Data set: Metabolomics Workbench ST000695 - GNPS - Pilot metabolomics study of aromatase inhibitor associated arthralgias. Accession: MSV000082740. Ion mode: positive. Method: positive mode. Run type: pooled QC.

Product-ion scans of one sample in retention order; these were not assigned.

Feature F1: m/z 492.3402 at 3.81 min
"peak_mz","norm. int."
"492.3420","100"
"490.7594","5"
"475.3008","96"
"457.3553","15"
"419.2538","10"
"419.2303","35"
"363.1893","9"
"363.1736","40"
"363.1555","6"
"307.1049","35"
"251.0471","22"
"195.0359","75"
"116.9682","8"

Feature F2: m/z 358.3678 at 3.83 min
"peak_mz","norm. int."
"358.3687","100"
"341.0927","46"
"340.3531","3"
"298.3064","3"
"274.9673","2"
"256.9654","5"
"229.0420","2"
"152.0634","2"
"117.0202","2"

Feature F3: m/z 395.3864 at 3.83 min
"peak_mz","norm. int."
"395.3901","100"
"378.3430","37"
"378.2639","16"
"378.2426","22"
"377.3694","26"
"359.3747","8"
"334.9763","10"
"324.2153","16"
"294.0029","7"
"292.9489","12"
"274.9575","14"
"274.9319","11"
"267.1920","7"
"249.1842","17"
"195.1241","11"
"195.0406","11"
"149.1323","7"
"125.1299","14"

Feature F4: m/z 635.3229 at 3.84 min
"peak_mz","norm. int."
"635.3251","100"
"579.2632","26"
"523.2018","16"
"521.5027","2"
"467.1395","6"
"361.0963","3"
"353.1877","1"
"335.1727","2"
"279.1105","4"
"271.2059","2"
"219.1740","6"
"215.1452","1"
"163.1088","2"
"59.0623","2"

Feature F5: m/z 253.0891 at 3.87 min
"peak_mz","norm. int."
"253.0880","13"
"195.0358","100"
"134.9778","6"
"116.9676","53"
"59.0625","41"

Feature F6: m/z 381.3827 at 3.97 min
"peak_mz","norm. int."
"381.3808","100"
"364.3130","19"
"364.2527","11"
"336.3237","12"
"328.2316","9"
"326.2339","12"
"321.0025","9"
"310.2253","15"
"278.9740","17"
"269.1277","14"
"260.9551","11"
"260.9227","8"
"252.0464","8"
"240.9853","27"
"238.9891","13"
"195.0351","19"
"172.9422","17"
"154.9339","10"

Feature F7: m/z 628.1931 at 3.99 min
"peak_mz","norm. int."
"628.1942","56"
"611.1680","5"
"593.1547","6"
"445.1230","26"
"429.0875","17"
"371.1012","100"
"355.0699","86"
"341.0180","17"
"297.0858","8"
"281.0522","17"
"266.9988","17"
"223.0643","25"
"207.0318","5"

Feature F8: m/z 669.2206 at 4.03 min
"peak_mz","norm. int."
"669.2164","100"
"652.3639","5"
"59.0645","32"

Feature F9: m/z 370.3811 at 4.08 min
"peak_mz","norm. int."
"370.3817","74"
"353.3380","14"
"353.3091","6"
"353.2269","6"
"335.2547","7"
"325.3358","4"
"325.3220","17"
"325.2791","4"
"317.3318","12"
"312.3227","6"
"247.9766","5"
"119.0823","7"
"59.0630","100"

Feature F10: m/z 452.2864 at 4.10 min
"peak_mz","norm. int."
"452.2855","100"
"435.3818","85"
"435.2172","8"
"417.3740","88"
"392.1284","13"
"332.9665","5"
"271.9498","11"
"263.2485","5"
"258.2723","4"
"239.1499","49"
"223.1696","4"
"221.1439","4"
"174.1494","14"
"149.0235","4"
"133.0900","7"
"107.0845","4"
"89.0636","5"
"59.0665","4"

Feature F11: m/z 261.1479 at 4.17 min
"peak_mz","norm. int."
"226.1866","21"
"201.0331","22"
"160.0001","36"
"159.0371","4"
"158.9994","35"
"158.0167","7"
"141.0057","14"
"139.9980","4"
"99.9787","68"
"98.9766","100"

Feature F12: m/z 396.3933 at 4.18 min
"peak_mz","norm. int."
"379.2144","35"
"261.1532","8"
"261.1414","5"
"249.0767","6"
"249.0686","6"
"149.0237","65"
"113.1349","6"
"101.0573","16"
"59.0643","100"

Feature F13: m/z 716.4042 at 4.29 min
"peak_mz","norm. int."
"716.3969","82"
"699.5394","6"
"699.3711","100"
"617.3412","6"
"594.1656","5"
"565.3007","35"
"563.2640","6"
"539.2857","5"
"497.2064","6"
"431.2268","17"
"285.1679","7"
"119.0863","18"

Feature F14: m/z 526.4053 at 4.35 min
"peak_mz","norm. int."
"509.3983","5"
"327.1828","37"
"177.0910","100"
"133.0842","5"
"133.0631","13"

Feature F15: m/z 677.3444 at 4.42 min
"peak_mz","norm. int."
"639.3916","11"
"617.4517","17"
"617.2028","17"
"617.1711","100"
"184.0818","11"
"184.0692","6"
"59.0649","40"

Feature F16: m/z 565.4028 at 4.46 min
"peak_mz","norm. int."
"565.4025","100"
"485.3423","5"
"473.3358","3"
"436.3746","5"
"427.2983","7"
"419.2909","5"
"371.0551","48"
"361.2529","7"
"329.0071","10"
"310.9953","3"
"295.2015","5"
"283.2054","6"
"223.1474","4"
"203.1429","3"
"197.1296","3"
"195.0345","18"
"133.1008","3"
"113.0972","3"

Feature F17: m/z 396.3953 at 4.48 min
"peak_mz","norm. int."
"396.3949","40"
"379.2123","20"
"261.1489","6"
"249.0770","7"
"149.0232","43"
"101.0613","9"
"59.0631","100"

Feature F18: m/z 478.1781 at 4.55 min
"peak_mz","norm. int."
"478.1756","29"
"461.1513","4"
"371.1012","100"
"355.0698","83"
"299.0626","11"
"297.0824","34"
"285.0076","5"
"281.0510","68"
"266.9990","26"
"265.0195","6"
"223.0645","26"
"221.0837","23"
"207.0314","20"
"73.0480","6"

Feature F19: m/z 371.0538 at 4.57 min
"peak_mz","norm. int."
"371.0542","100"
"355.0688","18"
"354.2253","11"
"353.0429","8"
"329.9965","6"
"329.0048","25"
"328.9871","8"
"312.9752","6"
"310.9966","16"
"281.0578","6"
"268.9445","8"
"208.8796","9"
"195.0336","97"
"184.8548","7"
"129.0579","10"
"118.9852","6"
"116.9671","34"
"59.0629","23"

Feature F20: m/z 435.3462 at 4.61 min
"peak_mz","norm. int."
"435.3449","100"
"417.3315","8"
"399.3325","4"
"379.2835","5"
"375.3221","8"
"365.2649","6"
"337.2382","8"
"323.2201","9"
"314.9840","7"
"309.2080","10"
"295.1898","7"
"281.1713","7"
"267.1566","6"
"195.0345","6"
"179.1055","5"
"153.0533","12"
"149.1004","4"
"125.0591","4"

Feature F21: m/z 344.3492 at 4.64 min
"peak_mz","norm. int."
"344.3474","65"
"327.2118","12"
"327.0779","100"
"326.2202","8"
"251.0025","4"
"153.0689","6"

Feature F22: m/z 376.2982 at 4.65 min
"peak_mz","norm. int."
"376.2963","100"
"359.3511","5"
"359.3163","29"
"359.2334","5"
"341.3035","27"
"341.2883","7"
"341.2500","7"
"315.9856","9"
"274.9756","6"
"274.9452","6"
"256.9664","8"
"182.1932","13"
"109.1021","7"
"98.9771","6"

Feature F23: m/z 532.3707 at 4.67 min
"peak_mz","norm. int."
"532.3693","14"
"195.0358","100"
"116.9677","10"

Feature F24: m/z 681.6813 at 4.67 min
"peak_mz","norm. int."
"681.6887","28"
"664.4491","55"
"622.3181","16"
"622.3022","16"
"621.4023","21"
"621.3573","11"
"621.3177","86"
"621.2896","49"
"619.4028","21"
"608.3931","5"
"552.3318","10"
"505.1541","19"
"496.2627","14"
"451.3677","14"
"344.3490","100"
"195.0337","4"
"60.0632","7"
"59.0622","23"

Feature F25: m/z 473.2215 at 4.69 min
"peak_mz","norm. int."
"473.2217","42"
"417.1588","100"
"361.0954","11"
"305.0348","4"
"147.0204","10"

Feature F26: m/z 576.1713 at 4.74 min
"peak_mz","norm. int."
"576.1697","92"
"559.4626","5"
"559.3525","6"
"520.1069","89"
"497.0890","10"
"479.0788","100"
"463.0502","34"
"315.0623","6"
"299.0233","6"

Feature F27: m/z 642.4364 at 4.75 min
"peak_mz","norm. int."
"642.4401","11"
"625.4108","12"
"625.3231","100"
"569.2603","12"
"513.1962","15"
"512.1919","12"
"505.3514","10"
"385.2945","8"

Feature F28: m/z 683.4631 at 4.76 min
"peak_mz","norm. int."
"683.4637","7"
"663.2696","4"
"662.7863","7"
"654.2788","10"
"643.2991","4"
"624.4343","11"
"623.3148","100"
"622.3087","38"
"621.3118","10"
"567.2574","15"
"566.2500","8"
"511.1860","18"
"510.1886","16"
"500.4444","7"
"455.1310","5"

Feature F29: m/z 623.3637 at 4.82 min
"peak_mz","norm. int."
"567.2548","82"
"566.2507","17"
"511.1907","100"
"510.1884","32"
"509.1861","6"
"455.1288","20"
"454.1272","18"
"337.1835","9"
"336.1818","11"
"335.1777","7"
"281.1210","7"
"280.1186","10"
"279.1145","10"
"273.2118","6"
"272.2091","7"
"271.2058","7"
"224.0558","11"
"223.0515","12"

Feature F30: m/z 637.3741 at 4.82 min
"peak_mz","norm. int."
"621.3124","100"
"565.2512","19"
"509.1885","25"
"453.1270","11"
"335.1781","8"

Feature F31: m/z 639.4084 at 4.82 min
"peak_mz","norm. int."
"623.9478","5"
"622.3121","100"
"621.3115","7"
"566.2502","43"
"565.2487","13"
"510.1879","32"
"509.1850","22"
"454.1267","13"
"453.1229","7"
"336.1818","12"
"335.1783","10"
"280.1184","8"
"279.1152","9"
"272.2097","9"
"271.2063","6"
"224.0558","5"
"223.0519","7"

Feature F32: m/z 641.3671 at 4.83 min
"peak_mz","norm. int."
"624.3212","100"
"623.3191","5"
"568.2578","14"
"567.2556","5"
"512.1953","15"
"511.1912","10"

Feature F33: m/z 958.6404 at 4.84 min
"peak_mz","norm. int."
"958.6410","44"
"621.3099","100"
"565.2462","11"
"509.1873","9"

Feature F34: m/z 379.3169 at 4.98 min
"peak_mz","norm. int."
"379.3185","100"
"362.2545","46"
"344.2439","14"
"326.2338","49"
"308.2211","12"
"280.2249","4"
"258.9673","3"
"251.2005","14"
"233.1893","6"
"215.1808","4"
"214.9536","7"
"149.0246","7"
"109.1023","2"
"76.0413","2"

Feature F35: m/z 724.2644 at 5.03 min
"peak_mz","norm. int."
"724.2562","29"
"683.2308","100"

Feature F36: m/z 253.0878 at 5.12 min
"peak_mz","norm. int."
"253.0900","10"
"195.0361","100"
"134.9789","6"
"116.9683","65"
"59.0633","37"

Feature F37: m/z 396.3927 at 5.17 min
"peak_mz","norm. int."
"396.3931","24"
"379.3056","6"
"379.2451","6"
"379.2080","55"
"361.2324","10"
"261.1463","12"
"249.0795","11"
"224.1759","5"
"206.8958","6"
"149.0241","100"
"101.0597","20"
"71.0906","6"
"59.0633","99"

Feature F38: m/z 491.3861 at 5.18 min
"peak_mz","norm. int."
"195.0358","28"
"60.9208","10"
"59.0631","100"

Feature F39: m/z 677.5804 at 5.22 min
"peak_mz","norm. int."
"186.0784","15"
"185.0769","32"
"184.0738","100"

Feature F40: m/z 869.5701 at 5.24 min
"peak_mz","norm. int."
"869.5723","19"
"675.5418","100"
"184.0733","20"

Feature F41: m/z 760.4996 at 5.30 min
"peak_mz","norm. int."
"760.5082","100"
"702.5886","7"
"702.5555","27"
"700.5496","5"
"700.5109","12"
"697.5240","3"
"641.4493","3"
"640.4524","3"
"601.5251","6"
"566.0639","3"
"565.0838","3"
"431.0872","3"
"372.0520","3"
"355.0728","4"
"221.0834","3"
"184.0733","52"
"125.0039","3"
"59.0642","7"

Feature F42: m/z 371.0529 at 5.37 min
"peak_mz","norm. int."
"371.0555","81"
"361.7550","37"
"354.3786","13"
"329.0064","23"
"311.0139","10"
"310.9916","15"
"310.9753","7"
"268.9547","10"
"268.2656","16"
"263.2545","16"
"232.9815","8"
"222.0110","7"
"195.0350","100"
"180.9537","8"
"162.9466","30"
"161.0270","7"
"116.9672","51"
"59.0640","20"

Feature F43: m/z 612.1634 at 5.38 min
"peak_mz","norm. int."
"612.1597","74"
"595.1475","10"
"595.1219","16"
"505.0916","11"
"489.0397","5"
"373.0792","7"
"355.0686","100"
"299.0658","23"
"297.0827","77"
"281.0511","100"
"266.9970","7"
"265.0194","5"
"225.0450","7"
"223.0637","40"
"207.0308","12"

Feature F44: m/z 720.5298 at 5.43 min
"peak_mz","norm. int."
"720.5356","82"
"690.9882","4"
"621.3475","100"
"518.4883","6"
"500.4875","7"
"184.0726","5"

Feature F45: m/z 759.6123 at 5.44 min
"peak_mz","norm. int."
"701.5572","100"
"184.0733","29"

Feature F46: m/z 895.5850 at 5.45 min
"peak_mz","norm. int."
"895.5876","16"
"701.5571","100"
"184.0734","18"

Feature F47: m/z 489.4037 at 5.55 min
"peak_mz","norm. int."
"489.4031","100"
"472.3241","2"
"431.3516","2"
"431.1063","2"
"328.2563","6"
"327.2546","2"
"295.1917","2"
"237.0821","7"
"224.2376","1"
"195.0342","8"
"167.0737","1"
"59.0635","15"

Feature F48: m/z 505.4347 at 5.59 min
"peak_mz","norm. int."
"505.4404","31"
"470.3887","10"
"271.1283","4"
"59.0626","100"

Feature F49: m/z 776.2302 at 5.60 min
"peak_mz","norm. int."
"776.2309","100"
"741.2184","7"
"741.1830","10"
"717.4382","9"
"593.4557","11"
"519.1339","7"
"503.1054","18"
"445.1170","26"
"429.0873","24"
"415.0234","4"
"371.0996","37"
"355.0706","47"
"341.0169","12"
"297.0799","5"
"285.0130","4"
"281.0546","13"
"223.0622","6"
"184.0724","25"

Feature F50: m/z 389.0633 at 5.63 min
"peak_mz","norm. int."
"389.0638","7"
"371.0519","18"
"195.0362","100"
"116.9682","29"

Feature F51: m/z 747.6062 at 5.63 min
"peak_mz","norm. int."
"747.5994","94"
"689.5593","100"
"184.0732","67"

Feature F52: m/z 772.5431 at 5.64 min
"peak_mz","norm. int."
"772.5463","100"
"741.5223","2"
"712.5416","16"
"711.5303","1"
"653.4908","2"
"653.4726","1"
"383.2346","1"
"184.0726","16"

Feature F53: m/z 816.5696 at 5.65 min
"peak_mz","norm. int."
"816.5576","100"
"813.9529","5"
"799.5650","8"
"799.5396","4"
"799.5181","3"
"758.6024","4"
"758.5624","25"
"757.4120","5"
"730.5315","4"
"712.5471","4"
"622.4954","5"
"362.1740","4"
"234.1951","5"
"220.1768","10"
"219.1729","25"
"196.0388","6"
"195.0350","22"
"184.0717","15"

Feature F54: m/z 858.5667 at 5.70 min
"peak_mz","norm. int."
"841.5319","25"
"800.5742","91"
"798.5673","18"
"776.5653","26"
"776.5366","46"
"776.5057","100"
"752.5302","26"
"717.4331","33"
"579.5026","15"
"578.5150","53"
"429.3623","19"
"427.2593","19"
"262.0414","10"
"237.0814","29"
"220.1783","14"
"219.1765","62"
"184.0769","67"
"74.0626","11"

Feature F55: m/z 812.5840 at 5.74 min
"peak_mz","norm. int."
"812.5792","29"
"754.5339","100"
"219.1743","4"
"184.0735","16"

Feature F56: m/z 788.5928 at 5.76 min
"peak_mz","norm. int."
"788.5884","18"
"730.5358","100"
"184.0727","14"

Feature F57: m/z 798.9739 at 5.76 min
"peak_mz","norm. int."
"217.0126","17"
"184.0714","100"

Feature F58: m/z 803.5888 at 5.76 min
"peak_mz","norm. int."
"786.5294","28"
"221.1801","19"
"220.1777","79"
"219.1743","100"

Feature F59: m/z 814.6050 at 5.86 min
"peak_mz","norm. int."
"814.6038","19"
"756.5541","100"
"184.0736","12"

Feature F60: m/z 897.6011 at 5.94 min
"peak_mz","norm. int."
"897.6004","17"
"703.5737","100"
"184.0733","18"
